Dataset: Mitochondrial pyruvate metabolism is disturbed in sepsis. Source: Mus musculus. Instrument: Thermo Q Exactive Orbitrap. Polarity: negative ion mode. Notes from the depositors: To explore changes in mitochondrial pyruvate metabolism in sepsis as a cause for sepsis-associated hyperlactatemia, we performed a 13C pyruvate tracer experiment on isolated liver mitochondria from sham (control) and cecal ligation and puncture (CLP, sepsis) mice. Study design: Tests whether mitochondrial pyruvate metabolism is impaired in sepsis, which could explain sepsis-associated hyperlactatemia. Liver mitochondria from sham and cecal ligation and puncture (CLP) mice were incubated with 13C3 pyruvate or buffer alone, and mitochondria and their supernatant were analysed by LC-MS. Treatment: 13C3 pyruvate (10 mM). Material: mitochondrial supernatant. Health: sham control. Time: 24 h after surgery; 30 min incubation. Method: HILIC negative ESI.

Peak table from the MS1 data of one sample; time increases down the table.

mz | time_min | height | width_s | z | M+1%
367.295 | 29.15 | 6.0e5 | 34 | - | -
434.302 | 29.15 | 3.2e5 | 15 | - | -
508.412 | 29.15 | 3.1e5 | 14 | - | -
234.113 | 29.16 | 9.9e5 | 15 | - | -
400.305 | 29.16 | 5.4e5 | 29 | - | -
214.081 | 29.16 | 3.1e5 | 12 | - | -
425.301 | 29.17 | 9.0e6 | 15 | - | -
434.310 | 29.17 | 6.0e5 | 13 | - | -
458.322 | 29.17 | 4.0e5 | 13 | - | -
258.206 | 29.18 | 6.0e5 | 14 | - | -
279.162 | 29.18 | 5.3e5 | 10 | - | -
313.237 | 29.18 | 4.4e5 | 14 | - | -
421.342 | 29.18 | 3.9e5 | 25 | - | -
340.247 | 29.19 | 1.0e6 | 16 | - | -
442.299 | 29.19 | 4.5e5 | 16 | - | -
99.009 | 29.20 | 8.0e5 | 8 | - | -
493.328 | 29.20 | 5.7e5 | 24 | - | -
268.227 | 29.21 | 1.7e6 | 15 | 1 | 20
427.308 | 29.21 | 3.2e5 | 9 | - | -
403.253 | 29.21 | 3.0e5 | 12 | - | -
488.349 | 29.22 | 6.9e5 | 14 | - | -
433.343 | 29.22 | 4.0e5 | 15 | - | -
328.248 | 29.23 | 5.6e6 | 14 | 1 | 21
284.222 | 29.23 | 4.8e6 | 16 | 1 | 18
278.223 | 29.23 | 7.9e5 | 14 | - | -
330.227 | 29.25 | 1.5e6 | 20 | 1 | 18
385.305 | 29.25 | 1.4e6 | 20 | - | -
180.176 | 29.25 | 4.5e5 | 12 | - | -
371.290 | 29.26 | 7.7e6 | 12 | 1 | 23
427.280 | 29.26 | 3.2e6 | 16 | - | -
494.396 | 29.26 | 4.4e5 | 22 | - | -
252.160 | 29.27 | 2.1e6 | 14 | 1 | 16
334.237 | 29.27 | 1.9e6 | 14 | - | -
403.236 | 29.27 | 4.8e5 | 16 | - | -
208.170 | 29.27 | 3.3e5 | 8 | - | -
424.288 | 29.27 | 3.0e5 | 10 | - | -
325.284 | 29.28 | 5.3e5 | 14 | - | -
386.309 | 29.28 | 3.1e5 | 16 | - | -
428.284 | 29.29 | 7.2e5 | 15 | - | -
335.240 | 29.30 | 3.7e5 | 16 | - | -
102.056 | 29.32 | 3.5e5 | 47 | - | -
447.322 | 29.33 | 7.3e5 | 14 | - | -
309.253 | 29.33 | 4.5e5 | 17 | - | -
333.253 | 29.33 | 3.6e5 | 27 | - | -
365.279 | 29.34 | 2.3e6 | 33 | 1 | 23
412.269 | 29.34 | 1.5e6 | 15 | - | -
213.074 | 29.34 | 4.3e5 | 6 | - | -
183.139 | 29.35 | 5.1e5 | 20 | - | -
347.268 | 29.35 | 4.6e5 | 16 | - | -
355.203 | 29.35 | 3.6e5 | 9 | - | -
413.272 | 29.37 | 3.4e5 | 16 | - | -
386.289 | 29.38 | 4.6e6 | 14 | - | -
436.390 | 29.39 | 4.3e5 | 13 | - | -
270.206 | 29.40 | 1.3e6 | 22 | 1 | 17
214.080 | 29.40 | 3.6e5 | 39 | - | -
496.411 | 29.40 | 3.1e5 | 15 | - | -
387.293 | 29.41 | 9.5e5 | 14 | - | -
469.328 | 29.41 | 7.4e5 | 22 | - | -
393.310 | 29.41 | 4.1e5 | 31 | - | -
369.274 | 29.42 | 4.6e6 | 27 | - | -
441.332 | 29.42 | 8.1e5 | 16 | - | -
110.976 | 29.43 | 9.2e5 | 194 | - | -
213.074 | 29.43 | 4.4e5 | 10 | - | -
236.129 | 29.43 | 3.6e5 | 22 | - | -
441.369 | 29.43 | 3.1e5 | 17 | - | -
384.285 | 29.44 | 3.0e5 | 17 | - | -
199.170 | 29.45 | 3.0e6 | 13 | 1 | 13
370.277 | 29.45 | 9.3e5 | 28 | - | -
348.252 | 29.45 | 3.9e5 | 20 | - | -
494.359 | 29.45 | 3.9e5 | 14 | - | -
99.009 | 29.46 | 7.7e5 | 6 | - | -
341.315 | 29.46 | 4.0e5 | 17 | - | -
297.242 | 29.47 | 1.1e6 | 17 | 1 | 20
332.242 | 29.48 | 3.1e5 | 12 | - | -
441.252 | 29.49 | 9.4e6 | 11 | 1 | 22
212.069 | 29.49 | 4.5e5 | 164 | - | -
281.105 | 29.49 | 4.1e5 | 32 | - | -
341.126 | 29.50 | 1.8e6 | 51 | - | -
358.277 | 29.50 | 8.6e5 | 13 | - | -
414.332 | 29.50 | 6.8e5 | 17 | - | -
491.348 | 29.50 | 6.4e5 | 44 | - | -
470.359 | 29.50 | 3.7e5 | 47 | - | -
250.144 | 29.51 | 4.5e6 | 14 | 1 | 16
357.274 | 29.53 | 4.2e6 | 14 | - | -
366.263 | 29.53 | 8.5e5 | 19 | - | -
536.407 | 29.53 | 7.2e5 | 39 | 1 | 39
451.353 | 29.53 | 6.9e5 | 28 | - | -
507.344 | 29.53 | 3.1e5 | 93 | - | -
211.153 | 29.54 | 1.1e6 | 15 | - | -
156.139 | 29.54 | 3.7e5 | 16 | - | -
398.309 | 29.54 | 3.3e5 | 21 | - | -
485.278 | 29.55 | 5.9e6 | 11 | 1 | 23
449.301 | 29.55 | 2.1e6 | 13 | 1 | 26
337.284 | 29.55 | 2.0e6 | 14 | 1 | 22
213.186 | 29.55 | 9.8e5 | 17 | - | -
354.310 | 29.55 | 4.4e5 | 16 | - | -
297.253 | 29.55 | 4.0e5 | 16 | - | -
410.290 | 29.55 | 3.5e5 | 21 | - | -
99.009 | 29.56 | 7.7e5 | 267 | - | -
359.253 | 29.56 | 7.6e5 | 16 | - | -
401.337 | 29.56 | 7.5e5 | 29 | - | -
377.316 | 29.56 | 4.5e5 | 13 | - | -
437.107 | 29.56 | 3.1e5 | 66 | - | -
213.074 | 29.58 | 3.9e5 | 7 | - | -
257.211 | 29.58 | 3.7e5 | 14 | - | -
387.285 | 29.58 | 3.5e5 | 45 | - | -
212.080 | 29.60 | 3.8e5 | 14 | - | -
529.305 | 29.61 | 2.6e6 | 11 | 1 | 25
296.205 | 29.61 | 3.5e5 | 18 | - | -
98.061 | 29.61 | 3.2e5 | 33 | - | -
321.309 | 29.61 | 3.1e5 | 15 | - | -
479.385 | 29.62 | 7.2e5 | 18 | 1 | 29
380.326 | 29.63 | 5.5e5 | 18 | - | -
295.201 | 29.64 | 2.2e6 | 19 | - | -
430.328 | 29.64 | 1.2e6 | 32 | - | -
421.306 | 29.64 | 1.1e6 | 23 | - | -
295.226 | 29.64 | 6.0e5 | 21 | - | -
489.333 | 29.64 | 3.7e5 | 120 | - | -
213.074 | 29.64 | 3.6e5 | 5 | - | -
100.934 | 29.65 | 7.6e6 | 84 | - | -
573.332 | 29.65 | 1.5e6 | 10 | 1 | 30
466.365 | 29.65 | 4.1e5 | 14 | - | -
341.250 | 29.65 | 3.5e5 | 13 | - | -
352.247 | 29.66 | 1.9e6 | 14 | 1 | 21
320.305 | 29.66 | 1.3e6 | 16 | - | -
324.253 | 29.66 | 1.2e6 | 14 | 1 | 18
471.380 | 29.66 | 3.0e5 | 18 | - | -
272.222 | 29.67 | 3.0e6 | 13 | - | -
617.357 | 29.67 | 8.7e5 | 10 | 1 | 30
363.256 | 29.67 | 5.2e5 | 18 | - | -
168.176 | 29.68 | 7.6e5 | 12 | - | -
415.353 | 29.68 | 4.7e5 | 14 | - | -
205.159 | 29.70 | 2.2e6 | 13 | - | -
362.253 | 29.70 | 2.2e6 | 17 | - | -
340.247 | 29.70 | 1.8e6 | 13 | - | -
262.180 | 29.70 | 7.5e5 | 20 | - | -
273.225 | 29.70 | 4.2e5 | 14 | - | -
269.186 | 29.71 | 5.2e5 | 14 | - | -
379.295 | 29.72 | 9.7e5 | 17 | - | -
661.383 | 29.72 | 4.4e5 | 10 | - | -
490.364 | 29.72 | 3.5e5 | 30 | - | -
165.041 | 29.73 | 1.0e6 | 12 | - | -
325.248 | 29.73 | 3.5e5 | 29 | - | -
206.163 | 29.73 | 3.3e5 | 13 | - | -
213.074 | 29.74 | 4.1e5 | 5 | - | -
269.222 | 29.74 | 3.5e5 | 20 | - | -
439.317 | 29.75 | 1.2e6 | 36 | - | -
327.178 | 29.75 | 5.4e5 | 13 | - | -
337.248 | 29.75 | 3.1e5 | 14 | - | -
414.285 | 29.76 | 8.9e5 | 20 | - | -
408.274 | 29.76 | 3.6e5 | 16 | - | -
428.312 | 29.77 | 3.7e5 | 13 | - | -
360.227 | 29.77 | 7.5e5 | 12 | - | -
498.354 | 29.77 | 4.6e5 | 16 | - | -
305.211 | 29.77 | 4.5e5 | 17 | - | -
421.378 | 29.78 | 6.0e5 | 24 | - | -
418.306 | 29.79 | 4.5e5 | 14 | - | -
391.253 | 29.79 | 3.9e5 | 14 | - | -
435.358 | 29.81 | 9.2e5 | 18 | - | -
482.359 | 29.81 | 4.4e5 | 16 | - | -
444.343 | 29.81 | 4.0e5 | 18 | - | -
258.206 | 29.81 | 3.4e5 | 3 | - | -
320.258 | 29.82 | 3.1e5 | 12 | - | -
389.256 | 29.83 | 1.2e6 | 13 | - | -
213.074 | 29.83 | 5.0e5 | 3 | - | -
422.337 | 29.83 | 4.9e5 | 20 | - | -
476.385 | 29.83 | 3.7e5 | 16 | - | -
404.279 | 29.83 | 3.2e5 | 71 | - | -
139.076 | 29.84 | 2.4e6 | 14 | 1 | 8
453.332 | 29.84 | 2.1e6 | 15 | 1 | 27
399.285 | 29.84 | 1.2e6 | 17 | - | -
192.139 | 29.84 | 5.8e5 | 30 | - | -
320.198 | 29.84 | 4.7e5 | 14 | - | -
269.211 | 29.85 | 8.7e5 | 13 | - | -
475.167 | 29.85 | 3.8e5 | 115 | - | -
426.321 | 29.85 | 3.8e5 | 18 | - | -
511.375 | 29.85 | 3.1e5 | 21 | - | -
330.227 | 29.86 | 1.3e6 | 16 | 1 | 20
347.268 | 29.86 | 4.8e5 | 13 | - | -
213.074 | 29.87 | 4.3e5 | 5 | - | -
372.274 | 29.87 | 3.5e5 | 17 | - | -
390.299 | 29.87 | 3.2e5 | 19 | - | -
415.259 | 29.88 | 5.9e5 | 13 | - | -
213.197 | 29.88 | 5.4e5 | 18 | - | -
429.332 | 29.88 | 5.0e5 | 16 | - | -
376.261 | 29.88 | 4.1e5 | 10 | - | -
473.338 | 29.88 | 3.1e5 | 96 | - | -
258.206 | 29.89 | 3.4e5 | 3 | - | -
227.212 | 29.90 | 7.2e5 | 16 | - | -
130.944 | 29.91 | 1.1e7 | 84 | - | -
433.306 | 29.91 | 2.1e6 | 13 | 1 | 26
463.148 | 29.91 | 3.8e5 | 121 | - | -
653.301 | 29.91 | 3.0e5 | 7 | - | -
461.151 | 29.92 | 2.8e6 | 144 | - | -
407.290 | 29.92 | 7.6e5 | 17 | - | -
398.309 | 29.92 | 5.4e5 | 16 | - | -
293.186 | 29.92 | 4.1e5 | 14 | - | -
437.337 | 29.92 | 3.7e5 | 21 | - | -
402.129 | 29.94 | 3.0e5 | 13 | - | -
397.306 | 29.96 | 2.0e6 | 16 | - | -
485.359 | 29.96 | 1.4e6 | 14 | 1 | 27
393.284 | 29.96 | 5.0e5 | 220 | - | -
462.151 | 29.96 | 4.5e5 | 101 | - | -
492.380 | 29.96 | 4.2e5 | 15 | - | -
337.204 | 29.97 | 5.6e6 | 10 | 1 | 16
296.222 | 29.97 | 2.8e6 | 13 | 1 | 19
467.348 | 29.97 | 1.8e6 | 16 | 1 | 26
401.129 | 29.97 | 1.4e6 | 133 | - | -
297.253 | 29.97 | 7.7e5 | 14 | - | -
214.079 | 29.97 | 3.5e5 | 299 | - | -
299.258 | 29.98 | 1.2e6 | 17 | 1 | 20
402.285 | 29.98 | 5.3e5 | 46 | - | -
361.247 | 29.99 | 4.5e5 | 15 | - | -
225.185 | 30.00 | 4.4e5 | 22 | - | -
542.453 | 30.00 | 7.2e5 | 62 | - | -
475.354 | 30.00 | 3.7e5 | 70 | - | -
407.326 | 30.01 | 1.1e6 | 33 | 1 | 27
500.370 | 30.01 | 4.2e5 | 35 | - | -
387.285 | 30.01 | 3.4e5 | 24 | - | -
294.206 | 30.01 | 3.2e5 | 88 | - | -
550.459 | 30.02 | 9.3e5 | 13 | 1 | 42
272.230 | 30.02 | 5.1e5 | 15 | - | -
424.305 | 30.03 | 5.0e5 | 18 | - | -
213.073 | 30.03 | 3.8e5 | 7 | - | -
484.347 | 30.03 | 3.1e5 | 43 | - | -
334.285 | 30.04 | 4.3e5 | 19 | - | -
380.279 | 30.05 | 5.8e6 | 13 | - | -
342.263 | 30.05 | 1.2e6 | 14 | 1 | 24
271.227 | 30.06 | 2.8e6 | 15 | - | -
505.301 | 30.06 | 8.2e5 | 11 | 1 | 28
376.269 | 30.07 | 2.0e6 | 16 | 1 | 39
483.343 | 30.07 | 1.0e6 | 53 | - | -
320.258 | 30.07 | 4.2e5 | 13 | - | -
356.234 | 30.07 | 3.0e5 | 9 | - | -
531.317 | 30.08 | 3.7e5 | 14 | - | -
284.222 | 30.09 | 1.0e7 | 27 | 1 | 17
368.279 | 30.10 | 1.2e6 | 25 | - | -
512.443 | 30.11 | 5.2e5 | 21 | - | -
399.358 | 30.11 | 3.2e5 | 31 | - | -
339.198 | 30.12 | 5.8e6 | 13 | 1 | 20
300.236 | 30.12 | 6.1e5 | 14 | - | -
385.342 | 30.12 | 5.7e5 | 24 | - | -
326.268 | 30.12 | 4.4e5 | 17 | - | -
403.295 | 30.12 | 3.8e5 | 148 | - | -
381.230 | 30.13 | 3.7e6 | 10 | - | -
429.296 | 30.13 | 1.5e6 | 13 | 1 | 26
653.301 | 30.14 | 5.0e5 | 9 | - | -
213.074 | 30.14 | 4.5e5 | 7 | - | -
395.327 | 30.14 | 3.6e5 | 17 | - | -
470.396 | 30.14 | 3.6e5 | 16 | - | -
459.343 | 30.14 | 3.5e5 | 16 | - | -
299.232 | 30.15 | 3.7e6 | 13 | - | -
381.282 | 30.15 | 1.4e6 | 12 | - | -
370.277 | 30.15 | 7.0e5 | 13 | - | -
449.337 | 30.15 | 4.2e5 | 17 | - | -
351.252 | 30.16 | 1.2e6 | 12 | 1 | 22
382.233 | 30.16 | 6.8e5 | 10 | - | -
484.375 | 30.16 | 3.5e5 | 40 | - | -
425.345 | 30.16 | 3.2e5 | 14 | - | -
212.069 | 30.17 | 4.8e5 | 14 | - | -
486.427 | 30.17 | 3.4e5 | 14 | - | -
376.261 | 30.19 | 1.1e6 | 13 | 1 | 25
405.286 | 30.19 | 1.0e6 | 12 | 1 | 26
406.295 | 30.19 | 4.7e5 | 15 | - | -
142.124 | 30.20 | 4.5e6 | 14 | 1 | 8
197.154 | 30.20 | 1.8e6 | 13 | 1 | 17
386.289 | 30.20 | 1.4e6 | 15 | - | -
481.328 | 30.20 | 7.5e5 | 23 | - | -
405.310 | 30.20 | 6.2e5 | 15 | - | -
493.328 | 30.20 | 4.0e5 | 16 | - | -
424.353 | 30.20 | 3.7e5 | 21 | - | -
90.733 | 30.20 | 3.1e5 | 7 | - | -
388.284 | 30.22 | 6.6e5 | 12 | - | -
213.074 | 30.22 | 4.7e5 | 5 | - | -
212.080 | 30.22 | 3.7e5 | 13 | - | -
442.291 | 30.22 | 3.1e5 | 10 | - | -
393.310 | 30.23 | 1.8e6 | 14 | 1 | 25
139.040 | 30.23 | 3.1e5 | 63 | - | -
425.256 | 30.24 | 2.1e6 | 10 | 1 | 21
290.175 | 30.24 | 3.3e5 | 12 | - | -
387.293 | 30.24 | 3.3e5 | 14 | - | -
320.229 | 30.24 | 3.2e5 | 12 | - | -
407.300 | 30.24 | 3.0e5 | 164 | - | -
392.290 | 30.25 | 2.8e6 | 307 | 1 | 9
431.367 | 30.25 | 7.2e5 | 15 | - | -
451.353 | 30.25 | 3.3e5 | 35 | - | -
370.342 | 30.26 | 8.3e5 | 15 | - | -
319.226 | 30.27 | 1.3e6 | 18 | - | -
345.192 | 30.27 | 6.4e5 | 13 | - | -
478.328 | 30.27 | 5.7e5 | 13 | - | -
430.364 | 30.28 | 2.7e6 | 16 | - | -
469.283 | 30.28 | 1.2e6 | 11 | 1 | 25
418.306 | 30.28 | 5.5e5 | 12 | - | -
341.279 | 30.28 | 4.8e5 | 41 | - | -
431.312 | 30.30 | 1.2e6 | 20 | 1 | 23
487.353 | 30.30 | 5.6e5 | 22 | - | -
384.252 | 30.30 | 3.5e5 | 12 | - | -
196.170 | 30.33 | 2.1e6 | 17 | 1 | 14
114.092 | 30.33 | 1.8e6 | 21 | - | -
86.061 | 30.33 | 3.1e5 | 54 | - | -
251.201 | 30.34 | 1.3e6 | 12 | - | -
513.310 | 30.34 | 6.4e5 | 11 | - | -
301.164 | 30.34 | 3.6e5 | 12 | - | -
332.269 | 30.34 | 3.3e5 | 196 | - | -
304.227 | 30.35 | 7.6e5 | 18 | - | -
361.185 | 30.36 | 5.5e5 | 12 | - | -
212.070 | 30.36 | 5.1e5 | 11 | - | -
406.270 | 30.38 | 1.3e6 | 13 | - | -
417.304 | 30.38 | 4.2e5 | 25 | - | -
239.201 | 30.39 | 6.3e5 | 28 | - | -
321.209 | 30.39 | 5.5e5 | 10 | - | -
393.268 | 30.39 | 3.9e5 | 23 | - | -
404.304 | 30.39 | 3.8e5 | 22 | - | -
212.070 | 30.40 | 4.7e5 | 9 | - | -
254.175 | 30.40 | 3.8e5 | 23 | - | -
428.348 | 30.41 | 4.8e6 | 14 | 1 | 26
368.326 | 30.41 | 2.9e6 | 21 | 1 | 22
416.300 | 30.41 | 1.9e6 | 24 | - | -
346.248 | 30.41 | 1.7e6 | 12 | 1 | 22
220.146 | 30.41 | 3.7e5 | 13 | - | -
398.309 | 30.41 | 3.5e5 | 23 | - | -
414.332 | 30.41 | 3.1e5 | 22 | - | -
401.301 | 30.42 | 1.9e6 | 37 | 1 | 23
496.411 | 30.42 | 1.6e6 | 18 | 1 | 33
139.076 | 30.42 | 1.0e6 | 17 | - | -
556.470 | 30.42 | 4.3e5 | 30 | - | -
414.340 | 30.42 | 3.9e5 | 17 | - | -
443.311 | 30.42 | 3.7e5 | 41 | - | -
407.273 | 30.42 | 3.1e5 | 11 | - | -
391.272 | 30.43 | 1.2e6 | 24 | 1 | 19
403.272 | 30.43 | 8.3e5 | 16 | - | -
512.407 | 30.43 | 3.4e5 | 35 | - | -
272.222 | 30.44 | 7.7e5 | 13 | - | -
286.237 | 30.44 | 6.2e5 | 18 | - | -
457.327 | 30.44 | 3.4e5 | 31 | - | -
427.317 | 30.45 | 6.3e6 | 16 | 1 | 27
413.337 | 30.45 | 1.6e6 | 17 | - | -
227.212 | 30.46 | 6.9e6 | 17 | 1 | 15
254.370 | 30.46 | 5.3e6 | 2 | - | -
486.391 | 30.46 | 9.1e5 | 48 | - | -
158.119 | 30.47 | 1.0e7 | 38 | 1 | 9
212.070 | 30.47 | 5.3e5 | 7 | - | -
417.322 | 30.48 | 6.7e5 | 23 | - | -
353.315 | 30.48 | 6.4e5 | 16 | - | -
212.070 | 30.48 | 5.4e5 | 13 | - | -
311.269 | 30.48 | 3.3e5 | 16 | - | -
366.311 | 30.48 | 4.2e5 | 14 | - | -
437.337 | 30.48 | 3.8e5 | 49 | - | -
240.233 | 30.49 | 1.0e6 | 13 | - | -
335.269 | 30.49 | 3.3e5 | 24 | - | -
414.377 | 30.50 | 1.5e6 | 14 | - | -
248.201 | 30.50 | 9.1e5 | 14 | - | -
295.238 | 30.50 | 3.1e5 | 41 | - | -
283.238 | 30.51 | 4.8e6 | 16 | - | -
471.343 | 30.52 | 4.0e5 | 70 | - | -
497.359 | 30.52 | 3.3e5 | 32 | - | -
413.373 | 30.53 | 6.0e6 | 14 | - | -
284.241 | 30.54 | 9.5e5 | 13 | - | -
501.354 | 30.54 | 9.4e5 | 18 | 1 | 27
252.358 | 30.55 | 1.9e6 | 12 | - | -
415.352 | 30.55 | 6.3e5 | 32 | - | -
586.646 | 30.55 | 4.1e5 | 11 | - | -
484.411 | 30.56 | 3.2e5 | 31 | - | -
256.377 | 30.57 | 5.1e5 | 12 | - | -
105.019 | 30.57 | 3.6e5 | 14 | - | -
340.284 | 30.58 | 6.0e5 | 16 | - | -
254.363 | 30.58 | 4.5e5 | 12 | - | -
526.459 | 30.59 | 2.2e6 | 19 | - | -
353.279 | 30.59 | 1.6e6 | 16 | 1 | 23
331.266 | 30.59 | 1.4e6 | 299 | - | -
314.391 | 30.59 | 4.6e5 | 13 | - | -
349.284 | 30.59 | 3.4e5 | 20 | - | -
445.319 | 30.59 | 3.1e5 | 12 | - | -
426.369 | 30.60 | 6.7e5 | 45 | - | -
472.375 | 30.60 | 4.3e5 | 30 | - | -
422.309 | 30.60 | 3.4e5 | 16 | - | -
209.142 | 30.60 | 3.3e5 | 13 | - | -
527.462 | 30.62 | 7.3e5 | 19 | - | -
212.080 | 30.62 | 4.3e5 | 7 | - | -
254.365 | 30.62 | 3.3e5 | 5 | - | -
254.377 | 30.62 | 3.2e5 | 11 | - | -
227.201 | 30.63 | 8.0e6 | 13 | 1 | 16
212.069 | 30.63 | 4.6e5 | 7 | - | -
424.342 | 30.64 | 2.0e6 | 18 | - | -
408.358 | 30.64 | 8.3e5 | 14 | 1 | 30
454.372 | 30.65 | 3.4e5 | 35 | - | -
369.274 | 30.66 | 1.6e6 | 16 | 1 | 23
364.320 | 30.66 | 4.1e5 | 20 | - | -
452.337 | 30.66 | 3.7e5 | 17 | - | -
338.268 | 30.67 | 7.4e5 | 14 | - | -
172.098 | 30.68 | 3.0e6 | 17 | - | -
418.335 | 30.68 | 7.0e5 | 26 | - | -
241.217 | 30.69 | 1.5e6 | 14 | 1 | 17
425.345 | 30.70 | 4.8e5 | 18 | - | -
481.364 | 30.70 | 3.0e5 | 112 | - | -
417.332 | 30.71 | 3.0e6 | 25 | - | -
325.077 | 30.71 | 9.4e5 | 13 | - | -
530.370 | 30.72 | 7.8e5 | 13 | 1 | 28
499.338 | 30.72 | 6.3e5 | 17 | - | -
353.268 | 30.73 | 8.6e5 | 12 | 1 | 20
